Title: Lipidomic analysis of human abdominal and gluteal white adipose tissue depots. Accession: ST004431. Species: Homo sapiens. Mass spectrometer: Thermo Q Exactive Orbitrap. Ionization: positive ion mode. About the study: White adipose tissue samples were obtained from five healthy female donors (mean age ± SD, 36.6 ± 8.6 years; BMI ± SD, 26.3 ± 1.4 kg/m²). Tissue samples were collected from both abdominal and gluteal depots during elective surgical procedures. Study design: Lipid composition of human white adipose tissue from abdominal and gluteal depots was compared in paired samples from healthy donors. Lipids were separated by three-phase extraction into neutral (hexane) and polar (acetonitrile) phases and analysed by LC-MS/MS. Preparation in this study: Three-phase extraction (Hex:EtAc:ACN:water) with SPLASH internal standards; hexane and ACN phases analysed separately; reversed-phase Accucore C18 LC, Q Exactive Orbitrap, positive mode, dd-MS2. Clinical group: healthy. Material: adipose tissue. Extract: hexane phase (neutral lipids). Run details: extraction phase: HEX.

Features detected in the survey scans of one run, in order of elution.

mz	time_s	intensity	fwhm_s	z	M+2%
668.8709	1959	8.4e5	11	-	-
273.1675	1959	8.0e5	24	-	-
582.8631	1959	7.9e5	11	-	-
940.8203	1959	7.9e5	11	-	-
460.9249	1959	6.7e5	13	-	-
650.8508	1959	6.3e5	8	-	-
718.8381	1959	5.6e5	11	-	-
528.9125	1959	5.2e5	13	-	-
596.8999	1959	4.9e5	11	-	-
351.0997	1959	4.7e5	24	-	-
786.8255	1959	4.3e5	11	-	-
664.8872	1959	4.2e5	11	-	-
854.8128	1959	4.1e5	8	-	-
392.9372	1959	3.7e5	13	-	-
732.8746	1959	3.6e5	11	-	-
864.7651	1959	3.1e5	572	-	-
610.9156	1959	2.9e5	13	-	-
800.8622	1959	2.9e5	11	-	-
310.9130	1959	2.6e5	11	-	-
259.1519	1959	2.5e5	27	-	-
922.8007	1959	2.5e5	11	-	-
406.9531	1959	2.3e5	19	-	-
880.8200	1959	2.3e5	8	-	-
284.3315	1959	2.3e5	16	-	-
255.9783	1959	2.2e5	8	-	-
746.8902	1959	2.1e5	11	-	-
261.1108	1959	2.0e5	42	-	-
257.1363	1959	1.9e5	29	-	-
317.1153	1959	1.7e5	120	-	-
600.8852	1959	1.7e5	16	-	-
457.2767	1959	1.5e5	19	-	-
271.1886	1959	1.4e5	61	-	-
917.7997	1959	1.2e5	419	-	-
331.2095	1959	1.2e5	13	-	-
315.1781	1959	1.2e5	16	-	-
261.1311	1959	1.1e5	16	-	-
368.8832	1961	1.4e6	16	-	-
436.8710	1961	1.4e6	16	-	-
504.8588	1961	1.1e6	16	-	-
572.8465	1961	8.4e5	16	-	-
640.8338	1961	6.8e5	16	-	-
708.8211	1961	5.9e5	13	-	-
776.8080	1961	5.9e5	13	-	-
844.7952	1961	4.2e5	13	-	-
912.7821	1961	3.0e5	11	-	-
980.7698	1961	2.8e5	11	-	-
399.1786	1961	2.6e5	13	-	-
408.9199	1961	2.2e5	27	-	-
340.9301	1961	1.9e5	112	-	-
1048.7574	1961	1.9e5	11	-	-
680.8689	1961	1.2e5	16	-	-
272.9448	1964	3.4e5	24	-	-
476.9077	1964	1.8e5	24	-	-
544.8950	1967	1.6e5	19	-	-
612.8824	1967	1.3e5	16	-	-
314.0980	1967	9.5e4	11	-	-
748.8564	1967	9.2e4	13	-	-
252.1600	1967	9.1e4	30	-	-
510.8157	1969	2.2e5	16	-	-
578.8033	1969	1.9e5	16	-	-
646.7897	1969	1.3e5	13	-	-
550.8525	1969	1.2e5	16	-	-
714.7780	1969	1.1e5	11	-	-
618.8396	1969	9.5e4	11	-	-
686.8264	1969	8.1e4	11	-	-
252.1235	1969	6.0e4	41	-	-
374.8399	1972	2.8e5	19	-	-
442.8277	1972	2.5e5	16	-	-
482.8648	1972	1.2e5	16	-	-
516.7721	1972	7.9e4	11	-	-
638.2053	1972	7.3e4	24	-	-
638.4056	1972	7.1e4	22	-	-
655.8159	1972	6.7e4	41	-	-
656.0158	1972	5.8e4	36	-	-
673.6265	1972	5.4e4	33	-	-
317.8861	1972	4.7e4	14	-	-
306.8523	1975	4.1e5	22	-	-
284.8704	1975	3.2e5	22	-	-
424.8977	1975	2.1e5	24	-	-
346.8890	1975	1.7e5	22	-	-
404.8200	1975	1.5e5	19	-	-
278.9014	1975	1.5e5	27	-	-
414.8772	1975	1.4e5	16	-	-
566.8295	1975	1.2e5	16	-	-
426.8021	1975	1.1e5	16	-	-
448.7843	1975	9.3e4	14	-	-
634.8173	1975	8.6e4	14	-	-
420.8344	1975	7.1e4	14	-	-
488.8220	1975	6.7e4	11	-	-
647.0102	1975	6.6e4	41	-	-
593.5454	1975	6.4e4	44	-	-
629.5996	1975	6.0e4	25	-	-
586.3752	1975	6.0e4	52	-	-
578.8701	1975	5.9e4	55	-	-
691.2367	1975	5.8e4	49	-	-
664.8211	1975	5.7e4	27	-	-
556.8092	1975	5.3e4	11	-	-
844.7389	1975	5.1e4	16	-	-
524.7717	1975	5.1e4	11	-	-
255.0635	1975	4.3e4	16	-	-
708.8480	1975	4.2e4	47	-	-
837.5252	1975	3.8e4	22	-	-
262.8885	1978	2.6e5	30	-	-
430.8543	1978	2.0e5	25	-	-
498.8420	1978	1.6e5	19	-	-
382.8379	1978	1.3e5	22	-	-
352.8456	1978	1.1e5	22	-	-
254.1392	1978	1.0e5	46	-	-
664.6208	1978	8.0e4	16	-	-
572.7864	1978	7.9e4	14	-	-
691.0367	1978	7.6e4	11	-	-
637.7379	1978	7.6e4	63	-	-
544.8359	1978	6.8e4	16	-	-
608.2202	1978	6.4e4	84	-	-
330.8633	1978	6.1e4	22	-	-
322.8263	1978	5.7e4	16	-	-
586.2075	1978	5.6e4	38	-	-
270.9715	1978	5.5e4	30	-	-
673.4264	1978	5.5e4	38	-	-
593.3786	1978	5.4e4	36	3	-
578.7428	1978	4.9e4	11	-	-
612.8230	1978	4.6e4	14	-	-
752.8737	1978	4.3e4	25	-	-
664.4201	1978	3.4e4	22	-	-
368.8230	1980	2.2e5	30	-	-
436.8108	1980	1.3e5	22	-	-
504.7987	1980	9.7e4	19	-	-
601.0503	1980	6.9e4	49	-	-
630.4008	1980	6.5e4	92	-	-
708.6453	1980	6.3e4	65	-	-
470.8919	1980	6.3e4	30	-	-
510.7549	1980	6.1e4	14	-	-
682.2314	1980	5.5e4	33	-	-
579.0369	1980	5.2e4	52	-	-
717.4522	1980	5.1e4	41	-	-
717.6529	1980	5.0e4	30	-	-
540.7344	1980	4.9e4	14	-	-
538.8787	1980	4.9e4	14	-	-
571.5321	1980	4.4e4	14	-	-
726.2574	1980	4.2e4	16	-	-
284.2226	1980	4.1e4	63	-	-
645.2431	1980	4.0e4	36	-	-
906.8454	1980	3.4e4	60	-	-
504.3912	1980	3.4e4	95	-	-
346.8409	1983	1.1e5	44	-	-
476.8486	1983	7.8e4	25	-	-
398.8024	1983	6.9e4	41	-	-
408.8608	1983	6.9e4	33	-	-
550.7923	1983	5.4e4	14	-	-
482.8049	1983	4.8e4	16	-	-
700.0424	1983	4.7e4	30	-	-
652.2466	1983	4.3e4	54	-	-
414.8176	1983	4.1e4	17	-	-
571.6993	1983	3.9e4	22	-	-
634.7571	1983	3.8e4	14	-	-
447.8445	1983	3.5e4	16	-	-
402.9033	1986	9.6e4	63	-	-
420.7841	1986	9.2e4	36	-	-
622.8958	1986	7.6e4	63	3	-
566.7693	1986	7.0e4	30	-	-
498.7817	1986	6.4e4	38	-	-
615.8926	1986	5.5e4	44	-	-
628.8002	1986	5.4e4	16	-	-
608.5552	1986	5.0e4	33	-	-
593.8796	1986	4.6e4	25	-	-
356.2896	1986	3.1e4	30	-	-
623.0627	1989	7.1e4	81	-	-
378.8404	1989	5.2e4	52	-	-
400.9296	1989	3.8e4	30	-	-
310.8527	1989	3.6e4	49	-	-
488.3596	1989	3.2e4	17	-	-
920.8259	1989	3.1e4	44	-	-
538.8143	1991	5.1e4	103	-	-
376.8208	1991	3.5e4	30	-	-
645.0757	1994	5.6e4	111	-	-
338.9117	1994	5.5e4	62	-	-
381.8990	1994	4.4e4	36	-	-
280.9937	1994	4.1e4	36	-	-
606.8057	1994	3.6e4	30	-	-
905.7665	1994	3.4e4	25	-	-
430.7936	1997	1.2e5	65	-	-
334.9153	1997	1.1e5	84	-	-
307.9545	1997	5.6e4	62	-	-
279.0328	1997	5.0e4	70	-	-
532.8621	1997	4.9e4	60	-	-
313.9110	1997	4.8e4	36	-	-
357.9556	1997	4.6e4	54	-	-
417.8476	1997	4.1e4	33	-	-
667.0894	1997	3.9e4	27	-	-
690.7705	1997	3.9e4	38	-	-
260.0018	1997	3.6e4	43	-	-
316.9290	1997	3.1e4	25	-	-
264.9672	1997	3.0e4	19	-	-
315.9084	2000	3.5e4	41	-	-
464.8742	2002	7.7e4	65	-	-
292.9426	2002	6.0e4	54	-	-
348.9197	2002	4.7e4	100	-	-
546.8656	2002	3.9e4	54	-	-
284.9385	2002	3.8e4	54	-	-
436.9293	2002	3.6e4	49	-	-
